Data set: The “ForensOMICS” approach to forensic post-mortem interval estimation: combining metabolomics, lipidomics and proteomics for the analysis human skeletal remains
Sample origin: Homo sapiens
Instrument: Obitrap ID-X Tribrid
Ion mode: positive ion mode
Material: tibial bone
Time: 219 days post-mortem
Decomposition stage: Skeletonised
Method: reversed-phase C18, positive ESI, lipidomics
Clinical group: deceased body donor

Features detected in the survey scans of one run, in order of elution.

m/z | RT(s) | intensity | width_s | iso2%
619.438 | 329 | 1.7e5 | 8 | -
888.612 | 329 | 1.7e5 | 6 | -
562.482 | 330 | 3.8e5 | 6 | -
915.740 | 330 | 2.9e5 | 5 | -
727.528 | 330 | 1.8e5 | 10 | -
608.097 | 331 | 1.9e5 | 3 | -
687.182 | 332 | 4.2e5 | 12 | -
469.364 | 332 | 8.2e5 | 6 | -
688.180 | 332 | 3.9e5 | 12 | -
641.545 | 333 | 5.7e5 | 7 | -
562.518 | 333 | 3.1e5 | 32 | -
414.431 | 334 | 1.7e5 | 6 | -
790.639 | 335 | 2.2e5 | 7 | -
504.441 | 335 | 6.6e5 | 5 | -
818.672 | 335 | 4.9e5 | 8 | -
906.753 | 335 | 2.9e5 | 3 | -
626.215 | 337 | 3.6e5 | 6 | -
771.552 | 337 | 1.7e5 | 7 | -
524.708 | 338 | 4.4e5 | 6 | -
865.595 | 338 | 3.7e5 | 14 | -
379.361 | 338 | 3.0e5 | 6 | -
392.374 | 338 | 2.8e5 | 9 | -
453.398 | 338 | 2.6e5 | 22 | -
538.429 | 338 | 2.4e5 | 3 | -
637.114 | 338 | 2.3e5 | 5 | -
718.530 | 338 | 2.2e5 | 14 | -
924.640 | 338 | 2.1e5 | 14 | -
509.504 | 338 | 1.9e5 | 6 | -
654.246 | 338 | 1.7e5 | 6 | -
613.094 | 338 | 1.7e5 | 9 | -
364.342 | 338 | 5.5e5 | 7 | -
568.400 | 338 | 4.7e5 | 15 | -
534.386 | 338 | 4.7e5 | 3 | -
585.441 | 338 | 3.6e5 | 6 | -
598.085 | 338 | 3.1e5 | 7 | -
665.796 | 338 | 2.1e5 | 8 | -
470.852 | 338 | 2.0e5 | 10 | -
514.392 | 338 | 1.9e5 | 7 | -
771.050 | 339 | 3.7e5 | 28 | -
480.389 | 339 | 3.4e5 | 8 | -
